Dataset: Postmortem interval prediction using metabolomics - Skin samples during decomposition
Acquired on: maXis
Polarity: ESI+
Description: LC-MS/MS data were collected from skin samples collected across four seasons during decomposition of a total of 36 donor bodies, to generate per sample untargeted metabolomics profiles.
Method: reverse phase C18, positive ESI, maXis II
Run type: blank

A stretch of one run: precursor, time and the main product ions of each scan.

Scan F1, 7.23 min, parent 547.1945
117.965 [5]
217.083 [3]
233.077 [16]
234.089 [3]
248.918 [3]
251.106 [3]
270.919 [4]
337.032 [3]
337.103 [100]
338.020 [2]
338.096 [19]
338.124 [10]
339.117 [7]
507.310 [2]
513.183 [2]
527.311 [2]

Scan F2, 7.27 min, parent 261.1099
102.059 [2]
261.108 [100]

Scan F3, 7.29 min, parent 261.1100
239.217 [9]
261.107 [100]

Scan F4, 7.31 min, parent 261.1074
184.080 [9]
261.108 [100]

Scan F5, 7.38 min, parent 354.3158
79.001 [26]
131.094 [29]
135.070 [9]
160.967 [14]
293.199 [22]
296.287 [17]
313.261 [23]
331.302 [100]
332.316 [14]
333.302 [13]
349.297 [20]
350.298 [24]
352.064 [18]
352.354 [13]

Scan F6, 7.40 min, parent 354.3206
97.109 [15]
99.064 [12]
101.041 [12]
131.093 [25]
222.059 [37]
226.963 [9]
252.286 [14]
280.231 [13]
313.259 [16]
313.283 [30]
314.055 [9]
318.271 [18]
331.211 [10]
331.308 [100]
332.305 [44]
333.264 [9]
333.306 [9]
349.256 [15]

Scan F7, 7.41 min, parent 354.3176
95.014 [24]
99.046 [15]
151.093 [25]
223.057 [8]
261.220 [19]
265.249 [19]
314.270 [23]
331.267 [13]
331.303 [71]
332.302 [18]
336.288 [16]
349.262 [15]
354.320 [100]

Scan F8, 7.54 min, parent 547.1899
163.149 [5]
233.001 [4]
233.082 [18]
305.115 [3]
333.330 [4]
336.929 [5]
337.031 [10]
337.103 [100]
338.012 [10]
338.107 [29]
339.007 [5]
339.113 [8]
342.887 [3]
361.203 [4]
387.105 [3]
408.047 [5]
477.941 [5]
485.059 [5]
496.855 [2]

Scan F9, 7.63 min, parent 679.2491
337.104 [56]
338.112 [8]
365.031 [2]
365.136 [100]
366.068 [2]
366.136 [24]
367.142 [4]

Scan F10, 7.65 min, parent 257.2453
103.076 [13]
110.058 [14]
128.157 [16]
187.173 [17]
233.072 [14]
237.226 [13]
257.244 [100]

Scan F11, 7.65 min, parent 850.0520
159.067 [6]
194.135 [12]
219.176 [6]
228.884 [18]
299.930 [13]
307.219 [4]
331.215 [14]
337.074 [16]
337.101 [14]
338.109 [11]
352.220 [13]
357.942 [11]
365.137 [14]
366.136 [25]
373.079 [13]
399.312 [8]
411.931 [11]
417.094 [13]
431.936 [21]
432.925 [11]
451.938 [9]
460.070 [12]
480.955 [10]
486.916 [12]
543.954 [26]
675.986 [36]
695.974 [11]
720.202 [10]
792.997 [11]
796.537 [10]
807.791 [4]
807.913 [9]
807.992 [100]
808.981 [24]
809.069 [4]
810.020 [11]

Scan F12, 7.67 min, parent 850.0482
191.076 [26]
234.955 [26]
242.925 [19]
245.942 [7]
251.895 [15]
299.922 [10]
337.099 [23]
337.931 [19]
338.117 [13]
380.960 [18]
431.888 [7]
432.332 [11]
523.968 [8]
538.380 [15]
543.975 [6]
549.901 [9]
551.278 [15]
563.970 [7]
612.963 [10]
635.996 [15]
639.195 [17]
639.618 [9]
675.996 [22]
790.490 [18]
807.837 [11]
807.912 [18]
808.000 [100]
808.097 [8]
808.938 [4]
809.005 [11]
810.013 [11]
811.055 [9]
812.474 [5]
847.388 [6]
850.048 [42]

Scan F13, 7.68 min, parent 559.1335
197.011 [10]
225.042 [8]
268.981 [11]
285.012 [12]
285.046 [11]
301.036 [10]
305.257 [4]
308.304 [7]
337.108 [22]
344.969 [7]
357.058 [12]
371.091 [7]
372.102 [6]
374.038 [2]
542.211 [6]
552.236 [4]
556.050 [16]
559.135 [100]

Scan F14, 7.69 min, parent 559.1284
117.089 [3]
217.067 [2]
218.928 [3]
224.063 [6]
225.036 [8]
227.002 [4]
228.265 [2]
233.078 [3]
234.084 [4]
247.055 [3]
253.028 [2]
268.028 [1]
268.958 [3]
285.997 [2]
287.012 [3]
300.051 [2]
317.101 [3]
337.078 [5]
337.105 [2]
357.042 [4]
357.066 [3]
365.114 [4]
365.153 [4]
367.148 [2]
373.089 [5]
373.109 [4]
374.036 [2]
375.066 [2]
375.104 [2]
446.098 [4]
447.102 [3]
499.206 [2]
542.457 [3]
559.132 [100]

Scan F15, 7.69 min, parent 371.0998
93.032 [16]
266.999 [18]
268.978 [27]
270.954 [12]
284.030 [15]
285.014 [100]
287.017 [4]
299.056 [11]
303.014 [14]
303.344 [8]
355.081 [34]
355.921 [9]
356.065 [28]
357.088 [14]
369.135 [9]
369.335 [14]
369.411 [10]
371.100 [36]

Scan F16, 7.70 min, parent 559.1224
200.860 [11]
218.068 [8]
219.171 [8]
221.861 [3]
223.049 [8]
225.046 [7]
245.004 [5]
255.926 [6]
260.729 [6]
261.112 [11]
267.094 [10]
268.984 [10]
301.054 [12]
337.104 [7]
338.102 [9]
350.884 [9]
355.050 [13]
366.135 [9]
373.096 [22]
374.117 [9]
382.316 [3]
444.200 [6]
516.284 [10]
521.325 [7]
557.536 [9]
559.129 [100]

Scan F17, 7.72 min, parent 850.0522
208.892 [15]
253.125 [15]
254.981 [10]
256.939 [8]
262.833 [13]
266.996 [16]
299.919 [8]
324.939 [9]
328.952 [15]
337.075 [14]
337.110 [11]
339.937 [15]
349.924 [10]
353.138 [16]
365.128 [10]
366.983 [12]
431.944 [11]
436.930 [14]
469.931 [8]
471.939 [12]
475.526 [16]
524.953 [12]
531.142 [9]
533.969 [9]
543.949 [12]
563.932 [14]
655.935 [7]
675.976 [36]
678.311 [9]
696.038 [11]
786.898 [8]
807.857 [10]
807.992 [100]
808.060 [19]
809.001 [8]
850.047 [27]

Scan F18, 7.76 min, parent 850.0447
231.913 [24]
236.963 [21]
243.918 [13]
246.930 [25]
256.972 [19]
259.035 [16]
277.219 [19]
283.788 [20]
337.119 [13]
338.070 [17]
338.114 [13]
338.995 [13]
340.903 [24]
359.030 [17]
365.118 [18]
366.126 [18]
388.980 [23]
436.364 [27]
438.158 [11]
554.369 [20]
563.944 [23]
565.324 [12]
635.934 [10]
693.979 [14]
789.049 [25]
795.545 [17]
797.406 [12]
807.793 [41]
807.944 [65]
807.995 [100]
808.770 [15]
808.958 [10]
809.002 [20]
809.992 [11]
810.042 [18]
847.909 [17]

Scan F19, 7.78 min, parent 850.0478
100.081 [19]
217.950 [11]
223.144 [9]
238.921 [18]
246.925 [17]
282.138 [10]
284.888 [11]
305.146 [17]
321.908 [11]
324.300 [10]
324.888 [18]
337.044 [18]
337.086 [15]
338.116 [13]
339.937 [14]
341.902 [12]
365.126 [15]
365.164 [19]
409.940 [10]
429.348 [18]
523.893 [16]
538.993 [10]
563.971 [17]
675.967 [13]
676.941 [10]
789.611 [9]
807.595 [11]
807.795 [11]
807.834 [12]
807.950 [57]
808.010 [100]
808.891 [22]
809.022 [23]
829.423 [13]
847.100 [15]
850.053 [42]

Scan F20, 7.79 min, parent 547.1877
115.957 [8]
171.074 [3]
204.062 [7]
233.077 [16]
233.979 [6]
234.083 [10]
235.126 [5]
244.223 [5]
337.100 [100]
338.011 [3]
338.115 [23]
339.179 [3]
339.925 [5]
344.861 [4]
378.132 [6]
399.104 [5]
505.873 [5]
545.313 [4]

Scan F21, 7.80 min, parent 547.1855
233.067 [15]
233.089 [7]
254.880 [2]
292.928 [6]
294.946 [7]
313.280 [5]
337.101 [100]
338.050 [3]
338.098 [31]
339.007 [4]
365.140 [7]
430.838 [5]
443.708 [2]
463.217 [5]
508.047 [3]

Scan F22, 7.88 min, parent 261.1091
258.750 [3]
261.107 [100]

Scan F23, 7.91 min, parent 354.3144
94.990 [16]
120.985 [17]
125.144 [15]
141.105 [13]
147.085 [16]
149.095 [19]
179.142 [8]
283.253 [14]
285.269 [10]
297.152 [14]
313.256 [16]
314.297 [7]
330.073 [8]
331.255 [28]
331.303 [100]
332.303 [32]
333.316 [38]
340.280 [11]
349.286 [4]
349.327 [15]
351.312 [9]

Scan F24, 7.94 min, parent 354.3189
95.011 [14]
99.055 [8]
101.037 [6]
113.080 [7]
123.034 [10]
131.091 [2]
144.085 [8]
150.100 [10]
154.096 [5]
169.142 [6]
173.008 [2]
177.131 [6]
239.092 [9]
243.225 [7]
295.142 [7]
295.229 [7]
296.909 [4]
313.296 [22]
314.298 [7]
325.168 [7]
329.943 [4]
331.244 [23]
331.297 [71]
331.347 [5]
332.309 [23]
332.785 [4]
335.333 [5]
349.309 [5]
349.403 [7]
350.306 [6]
352.365 [8]
354.322 [100]

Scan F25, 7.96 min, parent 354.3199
77.025 [3]
97.103 [9]
101.049 [8]
117.067 [8]
141.117 [10]
161.045 [7]
196.158 [5]
233.083 [10]
237.954 [11]
248.197 [11]
295.255 [9]
309.188 [7]
310.064 [9]
311.292 [10]
315.299 [9]
322.101 [10]
331.071 [13]
331.246 [12]
331.305 [56]
331.910 [5]
332.283 [9]
332.313 [43]
333.847 [4]
334.065 [8]
334.687 [4]
336.293 [6]
349.288 [8]
349.318 [25]
350.309 [12]
352.212 [10]
354.320 [100]

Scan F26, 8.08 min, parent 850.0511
190.162 [18]
194.081 [18]
228.893 [14]
251.253 [13]
262.243 [13]
263.254 [18]
267.150 [15]
281.266 [11]
316.278 [21]
317.877 [16]
337.083 [23]
337.116 [13]
338.097 [12]
339.939 [13]
340.100 [13]
365.139 [14]
391.930 [14]
400.880 [12]
411.930 [14]
414.003 [13]
451.939 [17]
461.976 [25]
563.974 [32]
665.539 [13]
666.648 [13]
675.807 [14]
675.968 [12]
683.520 [12]
684.636 [25]
695.920 [13]
806.212 [12]
807.883 [15]
807.966 [69]
808.001 [100]
809.014 [34]
809.968 [12]

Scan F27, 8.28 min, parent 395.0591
161.035 [15]
226.189 [18]
236.918 [5]
255.214 [12]
325.265 [17]
333.174 [15]
334.174 [21]
337.040 [17]
337.099 [100]
347.237 [12]
393.200 [18]
393.275 [11]

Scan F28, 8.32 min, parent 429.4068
129.054 [18]
137.130 [26]
163.150 [14]
165.163 [32]
184.889 [4]
191.172 [36]
192.172 [16]
234.219 [9]
246.146 [7]
266.939 [8]
280.910 [7]
293.218 [12]
304.295 [10]
324.033 [25]
332.339 [14]
411.405 [11]
412.366 [10]
412.398 [27]
416.220 [8]
429.413 [100]

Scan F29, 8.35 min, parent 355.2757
222.041 [44]
222.173 [13]
289.256 [32]
308.135 [32]
331.267 [28]
331.299 [100]
332.218 [57]
336.280 [26]
353.086 [13]
353.167 [61]
353.235 [39]

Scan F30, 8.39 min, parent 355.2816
95.017 [94]
189.006 [81]
222.045 [91]
310.128 [69]
332.305 [96]
339.329 [59]
349.316 [100]

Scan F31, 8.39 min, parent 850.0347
121.063 [21]
174.159 [14]
227.909 [11]
232.934 [18]
233.074 [20]
235.241 [16]
263.252 [13]
282.722 [10]
283.286 [15]
336.868 [11]
337.054 [9]
337.088 [36]
338.096 [30]
338.923 [18]
339.947 [17]
350.944 [11]
359.943 [36]
365.144 [30]
377.295 [17]
431.941 [14]
451.941 [19]
469.882 [18]
536.435 [14]
542.252 [11]
563.825 [16]
563.981 [10]
618.725 [15]
675.981 [16]
676.900 [11]
684.654 [22]
685.644 [13]
789.841 [10]
807.908 [28]
807.964 [67]
808.015 [100]
850.034 [28]

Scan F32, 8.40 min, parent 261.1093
242.170 [100]

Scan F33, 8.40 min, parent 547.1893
232.938 [15]
233.051 [7]
233.066 [10]
233.106 [11]
234.069 [9]
240.102 [13]
261.246 [11]
324.190 [6]
337.050 [9]
337.101 [100]
338.102 [28]
346.265 [6]
544.093 [6]
545.139 [6]
545.353 [8]
545.505 [8]

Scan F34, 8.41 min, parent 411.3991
107.087 [63]
161.125 [49]
163.146 [17]
163.168 [72]
188.018 [23]
189.166 [57]
191.185 [71]
192.175 [59]
204.197 [39]
206.203 [40]
211.156 [54]
217.195 [49]
221.223 [66]
233.085 [55]
233.222 [67]
263.240 [100]
270.959 [79]
301.103 [49]
301.146 [80]
409.330 [38]

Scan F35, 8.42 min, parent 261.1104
215.111 [45]
255.913 [100]
259.120 [73]

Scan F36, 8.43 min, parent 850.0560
203.989 [20]
207.128 [18]
227.204 [32]
233.057 [24]
269.137 [18]
299.256 [38]
317.935 [16]
319.917 [24]
337.076 [26]
337.103 [61]
338.123 [20]
339.922 [22]
352.128 [14]
357.945 [21]
365.115 [20]
365.142 [21]
366.133 [14]
388.997 [17]
389.269 [18]
413.360 [23]
452.949 [14]
454.950 [20]
554.435 [20]
586.955 [27]
625.969 [22]
666.592 [19]
667.607 [16]
667.661 [36]
675.964 [22]
675.998 [16]
683.568 [18]
807.906 [29]
808.002 [100]
809.024 [42]
810.011 [15]
846.588 [19]

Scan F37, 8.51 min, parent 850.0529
101.097 [11]
175.120 [15]
247.924 [34]
263.262 [13]
282.794 [15]
295.245 [17]
337.023 [13]
337.103 [43]
346.764 [12]
350.241 [11]
364.782 [10]
365.128 [25]
366.120 [10]
379.010 [16]
406.941 [17]
415.674 [10]
416.932 [13]
431.958 [14]
439.990 [11]
469.979 [14]
503.857 [11]
504.984 [12]
510.285 [21]
534.452 [10]
559.514 [11]
651.092 [15]
655.954 [18]
665.657 [13]
675.984 [21]
683.651 [12]
685.644 [18]
788.019 [17]
808.010 [100]
808.830 [17]
809.005 [12]
809.994 [12]

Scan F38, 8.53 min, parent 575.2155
167.053 [14]
261.084 [14]
261.111 [24]
262.107 [18]
334.173 [12]
337.036 [19]
337.104 [60]
338.111 [47]
365.135 [100]
365.782 [5]
366.048 [15]
366.131 [26]
391.749 [14]
426.199 [10]
435.067 [12]
549.704 [8]

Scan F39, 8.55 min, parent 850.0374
99.080 [15]
153.991 [14]
160.085 [12]
257.942 [9]
261.119 [13]
262.199 [14]
283.247 [11]
308.942 [15]
331.185 [16]
337.098 [42]
348.941 [10]
365.116 [29]
365.163 [19]
368.978 [19]
401.975 [11]
410.124 [10]
412.345 [15]
429.954 [11]
450.334 [14]
471.990 [13]
481.970 [11]
513.006 [13]
520.726 [17]
533.470 [14]
565.391 [17]
575.914 [16]
675.992 [10]
684.586 [10]
686.423 [11]
807.924 [19]
807.998 [100]
808.532 [14]
808.891 [18]
809.003 [38]
847.509 [12]
850.048 [57]

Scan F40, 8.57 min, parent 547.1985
217.021 [15]
233.034 [20]
233.079 [25]
305.113 [10]
305.133 [9]
337.030 [6]
337.107 [100]
337.324 [4]
338.111 [19]
339.058 [3]
365.128 [14]
472.943 [10]
500.468 [10]
512.138 [9]
545.426 [5]
